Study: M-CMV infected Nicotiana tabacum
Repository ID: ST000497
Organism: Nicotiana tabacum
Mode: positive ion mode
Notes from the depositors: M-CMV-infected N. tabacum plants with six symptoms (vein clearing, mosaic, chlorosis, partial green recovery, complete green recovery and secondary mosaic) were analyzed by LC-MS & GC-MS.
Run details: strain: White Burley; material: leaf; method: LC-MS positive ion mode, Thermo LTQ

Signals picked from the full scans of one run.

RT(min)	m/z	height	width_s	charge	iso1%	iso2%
5.81	884.7	2.8e4	13	-	-	-
5.81	585.4	2.6e4	3	-	-	-
5.81	917.8	2.0e4	3	-	-	-
5.81	670.8	1.6e4	9	-	-	-
5.81	340.6	1.4e4	2	-	-	-
5.81	993.8	1.4e4	6	-	-	-
5.81	384.4	1.3e4	5	-	-	-
5.82	956.7	2.7e4	11	-	-	-
5.82	873.8	1.5e4	7	-	-	-
5.82	104.1	1.5e4	3	-	-	-
5.82	843.6	1.5e4	4	-	-	-
5.83	524.6	4.5e4	2	1	41	-
5.83	546.6	1.9e4	2	-	-	-
5.83	914.5	1.6e4	8	-	-	-
5.83	523.7	1.3e4	4	-	-	-
5.83	909.8	5.0e4	31	-	-	-
5.83	886.8	4.7e4	2	-	-	-
5.83	925.9	3.1e4	10	-	-	-
5.83	855.0	2.8e4	12	1	82	-
5.83	832.8	2.5e4	6	-	-	-
5.83	831.8	2.2e4	5	-	-	-
5.83	504.4	2.2e4	1	-	-	-
5.83	953.7	2.0e4	16	-	-	-
5.83	979.1	1.4e4	7	-	-	-
5.84	970.7	1.8e4	4	-	-	-
5.84	160.3	1.7e4	3	-	-	-
5.84	982.4	1.6e4	11	-	-	-
5.84	980.7	1.5e4	2	-	-	-
5.84	921.9	1.5e4	4	-	-	-
5.85	228.2	3.5e4	2	-	-	-
5.85	925.7	2.3e4	4	-	-	-
5.85	408.5	1.9e4	3	-	-	-
5.85	969.9	1.7e4	5	-	-	-
5.85	894.0	1.7e4	7	-	-	-
5.85	952.7	1.5e4	7	-	-	-
5.85	922.6	1.4e4	4	-	-	-
5.85	968.8	1.3e4	3	-	-	-
5.86	360.2	5.4e4	3	1	29	-
5.86	808.0	4.9e4	3	1	75	-
5.86	954.4	2.9e4	7	-	-	-
5.86	855.5	2.3e4	5	-	-	-
5.86	407.9	2.3e4	2	-	-	-
5.86	995.0	2.3e4	7	1	62	-
5.86	364.4	2.1e4	3	-	-	-
5.86	244.2	2.0e4	2	-	-	-
5.86	320.3	1.8e4	1	-	-	-
5.86	95.4	3.8e4	3	-	-	-
5.86	822.7	2.1e4	9	-	-	-
5.86	730.1	1.9e4	8	-	-	-
5.86	668.6	1.6e4	3	-	-	-
5.86	941.7	1.3e4	7	-	-	-
5.87	930.6	3.7e4	16	-	-	-
5.87	924.8	3.0e4	13	-	-	-
5.88	776.1	4.0e4	2	1	51	-
5.88	322.4	2.9e4	2	-	-	-
5.88	518.4	2.0e4	4	-	-	-
5.88	621.5	1.9e4	4	-	-	-
5.88	948.6	1.8e4	10	-	-	-
5.88	974.5	1.6e4	6	-	-	-
5.88	786.8	1.4e4	4	-	-	-
5.88	923.1	1.5e4	5	-	-	-
5.88	294.8	1.4e4	5	-	-	-
5.89	641.9	3.2e4	3	1	50	-
5.90	981.4	1.8e4	2	-	-	-
5.90	643.7	1.4e4	4	-	-	-
5.91	704.5	1.9e4	7	-	-	-
5.91	696.6	1.6e4	3	1	62	-
5.91	806.7	2.0e4	7	-	-	-
5.91	898.1	1.3e4	5	-	-	-
5.92	598.6	2.3e4	3	-	-	-
5.92	874.5	2.3e4	7	-	-	-
5.92	888.5	1.7e4	4	-	-	-
5.92	674.8	1.5e4	3	-	-	-
5.92	679.7	1.4e4	3	-	-	-
5.93	811.9	6.0e4	5	-	-	-
5.93	552.6	5.5e4	2	-	-	-
5.93	636.5	4.6e4	7	-	-	-
5.93	567.7	2.9e4	3	-	-	-
5.93	638.5	2.1e4	3	-	-	-
5.93	653.6	2.0e4	3	1	44	-
5.93	640.6	1.4e4	5	-	-	-
5.94	904.9	6.4e4	3	-	-	-
5.94	854.8	4.7e4	5	-	-	-
5.94	686.5	1.8e4	6	1	58	-
5.94	720.5	1.4e4	5	-	-	-
5.94	159.0	4.1e4	33	-	-	-
5.94	637.6	3.1e4	13	-	-	-
5.94	667.9	1.5e4	7	-	-	-
5.94	962.0	1.3e4	7	-	-	-
5.95	975.8	1.9e4	3	-	-	-
5.95	645.8	1.7e4	4	1	54	-
5.95	922.7	1.3e4	10	-	-	-
5.95	179.4	1.3e4	4	-	-	-
5.96	886.1	4.5e4	6	-	-	-
5.96	680.1	4.2e4	2	1	55	-
5.96	913.3	3.0e4	4	-	-	-
5.96	369.5	2.0e4	3	-	-	-
5.96	635.9	1.9e4	8	-	-	-
5.96	982.9	1.6e4	3	-	-	-
5.96	614.1	1.5e4	4	-	-	-
5.96	905.6	5.9e4	15	-	-	-
5.96	663.6	4.0e4	4	1	43	-
5.96	955.5	3.1e4	15	1	88	-
5.96	954.4	2.5e4	4	-	-	-
5.96	799.8	2.2e4	3	-	-	-
5.96	705.5	2.1e4	6	-	-	-
5.96	673.9	2.0e4	8	-	-	-
5.96	602.4	1.7e4	2	-	-	-
5.96	665.6	1.5e4	7	-	-	-
5.96	979.9	1.4e4	4	-	-	-
5.96	917.6	1.4e4	7	1	66	-
5.96	712.0	1.3e4	5	-	-	-
5.97	693.8	1.7e4	2	1	55	-
5.97	871.5	1.7e4	3	-	-	-
5.97	660.6	1.4e4	7	-	-	-
5.97	306.4	1.4e4	3	-	-	-
5.97	612.4	1.3e4	4	-	-	-
5.98	832.8	2.3e4	13	-	-	-
5.98	688.5	2.2e4	3	1	57	-
5.98	937.5	1.5e4	3	1	70	-
5.98	964.5	1.4e4	4	-	-	-
5.99	680.4	2.1e4	2	-	-	-
5.99	980.8	1.7e4	4	-	-	-
5.99	616.0	1.5e4	6	-	-	-
5.99	408.0	3.6e4	3	1	32	-
5.99	691.2	2.2e4	3	-	-	-
5.99	973.6	1.7e4	5	-	-	-
5.99	796.2	1.4e4	4	-	-	-
5.99	666.2	1.3e4	2	-	-	-
6.00	797.0	4.0e4	3	-	-	-
6.00	310.4	3.8e4	2	-	-	-
6.00	798.7	2.1e4	4	1	57	-
6.00	795.8	1.7e4	8	-	-	-
6.01	881.8	3.0e4	25	-	-	-
6.01	935.9	1.9e4	10	-	-	-
6.01	831.7	1.5e4	3	-	-	-
6.02	954.8	3.8e4	4	-	-	-
6.02	371.4	2.2e4	3	-	-	-
6.02	672.3	1.7e4	1	-	-	-
6.02	935.0	1.4e4	6	-	-	-
6.02	793.9	1.4e4	3	-	-	-
6.02	903.3	3.8e4	2	-	-	-
6.02	909.0	3.4e4	3	-	-	-
6.02	906.4	2.8e4	5	-	-	-
6.02	736.6	2.7e4	3	-	-	-
6.02	956.1	2.5e4	4	-	-	-
6.02	972.8	2.3e4	3	-	-	-
6.02	834.7	2.2e4	7	-	-	-
6.02	787.5	2.0e4	3	-	-	-
6.02	591.5	1.7e4	4	-	-	-
6.02	871.8	1.6e4	3	-	-	-
6.02	670.5	1.5e4	7	-	-	-
6.02	895.8	1.3e4	8	-	-	-
6.02	947.8	1.3e4	11	-	-	-
6.03	721.9	3.9e4	10	-	-	-
6.03	853.5	3.9e4	5	-	-	-
6.03	885.7	3.6e4	6	-	-	-
6.03	449.2	2.9e4	2	-	-	-
6.03	733.6	2.3e4	2	-	-	-
6.03	271.3	1.7e4	4	-	-	-
6.03	638.5	1.6e4	6	-	-	-
6.03	752.1	1.4e4	4	-	-	-
6.03	732.5	1.4e4	3	-	-	-
6.03	642.5	1.3e4	3	-	-	-
6.04	658.6	4.8e4	2	-	-	-
6.04	913.4	4.3e4	5	1	34	-
6.04	672.9	3.7e4	3	-	-	-
6.04	722.8	3.0e4	5	1	56	-
6.04	812.8	2.0e4	3	-	-	-
6.04	807.0	1.8e4	4	-	-	-
6.04	978.6	1.7e4	4	-	-	-
6.04	863.8	1.6e4	6	-	-	-
6.04	727.9	1.6e4	3	-	-	-
6.04	771.2	1.6e4	3	-	-	-
6.04	915.8	1.5e4	6	-	-	-
6.04	965.7	1.5e4	6	-	-	-
6.04	730.4	1.4e4	5	-	-	-
6.04	948.9	1.3e4	7	-	-	-
6.04	910.0	4.0e4	4	-	-	-
6.04	913.7	3.3e4	4	-	-	-
6.04	820.0	1.9e4	4	-	-	-
6.04	858.3	1.6e4	5	-	-	-
6.05	930.7	3.6e4	6	-	-	-
6.05	303.4	3.2e4	2	-	-	-
6.05	706.1	2.8e4	7	-	-	-
6.05	703.7	2.2e4	5	-	-	-
6.05	937.8	1.7e4	7	-	-	-
6.05	890.8	1.4e4	15	-	-	-
6.06	820.8	2.4e4	25	-	-	-
6.06	671.3	1.5e4	5	-	-	-
6.07	649.9	5.9e4	4	-	-	-
6.07	929.6	3.7e4	4	-	-	-
6.07	881.4	3.4e4	3	-	-	-
6.07	952.7	2.0e4	4	-	-	-
6.07	208.1	1.5e4	6	-	-	-
6.07	914.7	1.5e4	4	-	-	-
6.07	850.8	3.6e4	3	-	-	-
6.07	880.9	3.5e4	9	-	-	-
6.07	336.4	2.2e4	3	-	-	-
6.07	707.4	1.6e4	3	-	-	-
6.07	952.2	1.5e4	5	-	-	-
6.07	216.5	1.4e4	3	-	-	-
6.08	462.2	2.3e4	3	-	-	-
6.08	956.9	1.9e4	3	-	-	-
6.08	891.7	1.8e4	6	-	-	-
6.08	841.9	1.7e4	3	1	65	-
6.08	536.2	1.5e4	6	-	-	-
6.09	640.5	2.9e4	3	-	-	-
6.09	980.1	2.3e4	6	-	-	-
6.09	830.7	1.8e4	3	-	-	-
6.09	953.9	1.5e4	2	-	-	-
6.09	615.6	1.4e4	3	-	-	-
6.10	295.8	3.7e4	2	-	-	-
6.10	699.1	3.5e4	3	-	-	-
6.10	639.5	1.6e4	4	-	-	-
6.10	922.0	1.5e4	4	-	-	-
6.10	689.9	3.8e4	3	1	43	-
6.10	716.1	2.2e4	4	-	-	-
6.10	413.7	2.1e4	4	-	-	-
6.10	884.5	1.8e4	6	-	-	-
6.10	717.4	1.8e4	2	1	69	-
6.10	695.2	1.8e4	5	-	-	-
6.10	900.2	1.5e4	3	-	-	-
6.10	647.5	1.3e4	2	-	-	-
6.11	454.2	3.3e4	3	1	24	-
6.11	408.1	2.8e4	3	-	-	-
6.11	798.6	1.7e4	3	-	-	-
6.11	796.8	1.7e4	4	-	-	-
6.11	407.4	1.3e4	7	-	-	-
6.12	696.1	2.1e4	2	-	-	-
6.12	776.5	2.1e4	4	-	-	-
6.12	440.3	2.0e4	3	-	-	-
6.12	433.5	1.8e4	2	-	-	-
6.12	426.4	1.4e4	3	-	-	-
6.13	787.9	2.1e4	3	-	-	-
6.13	688.4	1.7e4	5	-	-	-
6.13	482.4	1.4e4	2	-	-	-
6.13	584.5	1.5e4	4	-	-	-
6.14	160.4	2.8e4	3	-	-	-
6.14	818.6	2.5e4	10	-	-	-
6.15	640.4	4.2e4	6	-	-	-
6.15	663.6	1.7e4	2	1	61	-
6.15	895.7	1.6e4	5	-	-	-
6.15	645.5	1.5e4	2	-	-	-
6.15	894.6	1.5e4	5	-	-	-
6.15	271.3	1.5e4	4	-	-	-
6.15	723.8	1.4e4	4	-	-	-
6.15	908.2	3.9e4	5	-	-	-
6.15	901.1	2.6e4	3	-	-	-
6.15	810.6	2.1e4	9	-	-	-
6.15	301.3	2.1e4	5	-	-	-
6.15	832.9	1.8e4	3	1	64	-
6.15	883.2	1.7e4	3	-	-	-
6.15	938.5	1.5e4	4	-	-	-
6.15	786.8	1.5e4	2	-	-	-
6.15	967.8	1.4e4	7	-	-	-
6.15	889.7	1.4e4	3	-	-	-
6.16	906.3	5.6e4	7	1	71	-
6.16	568.6	5.1e4	2	1	46	13
6.16	206.1	2.2e4	35	-	-	-
6.16	899.7	1.9e4	8	-	-	-
6.16	662.8	1.4e4	4	-	-	-
6.17	982.2	3.4e4	13	1	79	-
6.17	624.6	3.4e4	9	-	-	-
6.17	296.0	3.3e4	14	-	-	-
6.17	873.8	2.4e4	9	-	-	-
6.17	920.0	2.0e4	6	-	-	-
6.17	916.5	2.0e4	4	-	-	-
6.17	957.8	1.8e4	3	-	-	-
6.17	794.6	1.6e4	6	-	-	-
6.17	638.8	1.6e4	4	-	-	-
6.17	706.9	1.6e4	4	-	-	-
6.17	684.6	1.5e4	7	-	-	-
6.18	980.3	3.8e4	5	1	80	-
6.18	634.5	1.7e4	5	-	-	-
6.18	721.5	1.7e4	4	-	-	-
6.18	835.7	1.7e4	5	-	-	-
6.18	914.5	2.8e4	10	1	59	-
6.18	950.7	2.4e4	9	1	65	-
6.18	883.7	2.3e4	7	-	-	-
6.18	850.7	2.1e4	10	-	-	-
6.18	822.7	1.9e4	13	-	-	-
6.18	937.8	1.5e4	10	-	-	-
6.18	718.5	1.4e4	10	-	-	-
6.19	621.9	5.4e4	3	-	-	-
6.19	828.8	4.9e4	9	-	-	-
6.19	877.8	3.9e4	4	-	-	-
6.19	928.0	3.4e4	5	-	-	-
6.19	862.9	2.3e4	3	-	-	-
6.19	861.8	2.2e4	10	-	-	-
6.19	900.7	2.2e4	10	-	-	-
6.19	998.0	2.0e4	4	-	-	-
6.19	952.7	1.9e4	7	-	-	-
6.19	921.0	1.9e4	5	-	-	-
6.19	843.8	1.6e4	9	-	-	-
6.20	902.7	5.2e4	10	-	-	-
6.20	974.5	2.1e4	9	1	50	-
6.20	862.2	2.0e4	3	-	-	-
6.20	892.6	1.9e4	6	-	-	-
6.20	858.7	1.5e4	7	-	-	-
6.20	686.4	1.5e4	6	-	-	-
6.20	662.5	1.4e4	10	-	-	-
6.21	95.5	5.2e4	3	-	-	-
6.21	885.8	4.0e4	10	-	-	-
6.21	884.7	2.7e4	4	-	-	-
6.21	830.8	2.6e4	9	-	-	-
6.21	192.1	2.0e4	7	-	-	-
6.21	820.7	2.0e4	4	1	70	-
6.21	834.7	1.9e4	8	-	-	-
6.21	698.5	1.4e4	7	-	-	-
6.21	972.6	1.4e4	9	-	-	-
6.21	839.7	6.2e4	10	1	58	-
6.21	848.7	5.3e4	9	-	-	-
6.21	881.6	3.6e4	11	-	-	-
6.21	925.8	3.5e4	5	-	-	-
6.21	730.0	3.3e4	7	-	-	-
6.21	908.0	2.3e4	3	-	-	-
6.21	787.8	2.3e4	7	-	-	-
6.21	871.8	2.2e4	4	-	-	-
6.21	866.8	2.1e4	8	1	70	-
6.21	863.6	2.1e4	7	-	-	-
6.21	845.7	1.9e4	8	-	-	-
6.21	844.7	1.9e4	6	-	-	-
6.21	388.1	1.8e4	3	-	-	-
6.21	669.6	1.8e4	7	-	-	-
6.21	856.8	1.5e4	9	-	-	-
6.22	842.7	2.4e4	9	-	-	-
6.22	591.6	2.0e4	3	-	-	-
6.22	844.3	1.9e4	10	-	-	-
6.22	921.7	1.9e4	5	-	-	-
6.22	409.3	1.7e4	4	1	38	-
6.22	948.7	1.7e4	7	-	-	-
6.22	823.8	1.4e4	5	-	-	-
6.23	901.8	2.9e4	16	-	-	-
6.23	936.9	2.3e4	9	-	-	-
6.23	870.8	2.2e4	9	-	-	-
6.23	419.3	1.4e4	5	-	-	-
6.23	962.2	1.4e4	4	-	-	-
6.24	829.8	4.6e4	8	-	-	-
6.24	954.5	4.4e4	9	-	-	-
6.24	851.9	2.2e4	10	-	-	-
6.24	949.9	2.1e4	5	-	-	-
6.24	922.8	2.1e4	9	1	80	-
6.24	920.6	1.6e4	2	-	-	-
6.24	537.3	1.6e4	5	-	-	-
6.24	947.7	1.6e4	11	-	-	-
6.24	857.9	1.6e4	7	-	-	-
6.24	676.6	1.6e4	7	-	-	-
6.24	970.4	1.5e4	6	-	-	-
6.24	946.7	1.5e4	2	-	-	-
6.24	797.7	1.4e4	8	-	-	-
6.25	879.7	4.2e4	6	-	-	-
6.25	841.7	3.9e4	9	-	-	-
6.25	849.8	3.5e4	7	-	-	-
6.25	956.4	3.2e4	5	1	73	-
6.25	831.9	2.2e4	7	-	-	-
6.25	681.7	1.8e4	3	1	67	-
6.25	864.7	1.7e4	9	-	-	-
6.25	987.3	1.3e4	6	-	-	-
6.25	991.1	1.3e4	4	-	-	-
6.25	880.6	6.1e4	10	-	-	-
6.25	769.8	4.3e4	2	1	47	-
6.25	704.5	2.5e4	3	-	-	-
6.25	792.5	2.5e4	10	-	-	-
6.25	668.3	2.0e4	10	-	-	-
6.25	193.0	2.0e4	6	-	-	-
6.25	984.2	1.9e4	9	-	-	-
6.25	924.7	1.8e4	5	-	-	-
6.25	935.9	1.7e4	10	-	-	-
6.25	785.7	1.6e4	7	1	70	-
6.25	894.8	1.6e4	3	-	-	-
6.25	807.9	1.6e4	4	-	-	-
6.25	918.5	1.5e4	13	-	-	-
6.25	916.5	1.4e4	4	-	-	-
6.25	239.8	1.4e4	5	-	-	-
6.26	874.8	4.1e4	6	1	74	-
6.26	763.5	3.5e4	6	-	-	-
6.26	878.1	3.4e4	2	-	-	-
6.26	955.4	3.0e4	6	-	-	-
6.26	911.4	2.8e4	4	-	-	-
6.26	846.6	2.7e4	11	1	68	-
6.26	837.7	2.5e4	3	-	-	-
6.26	981.1	2.5e4	4	-	-	-
6.26	705.8	2.3e4	10	-	-	-
6.26	641.5	2.3e4	4	-	-	-
6.26	730.6	2.3e4	4	1	61	-
6.26	369.6	1.7e4	8	-	-	-
6.26	943.8	1.7e4	7	-	-	-
6.26	894.0	1.6e4	5	-	-	-
6.26	890.5	1.5e4	10	-	-	-
6.26	666.5	1.5e4	10	-	-	-
6.26	985.7	1.4e4	3	-	-	-
6.26	695.5	1.4e4	7	-	-	-
6.26	942.7	1.4e4	9	-	-	-
6.26	897.7	1.4e4	8	-	-	-
6.27	886.5	6.7e4	10	1	79	-
6.27	930.5	6.1e4	7	-	-	-
6.27	880.9	5.2e4	8	-	-	-
6.27	862.6	3.2e4	5	-	-	-
6.27	642.4	3.0e4	4	-	-	-
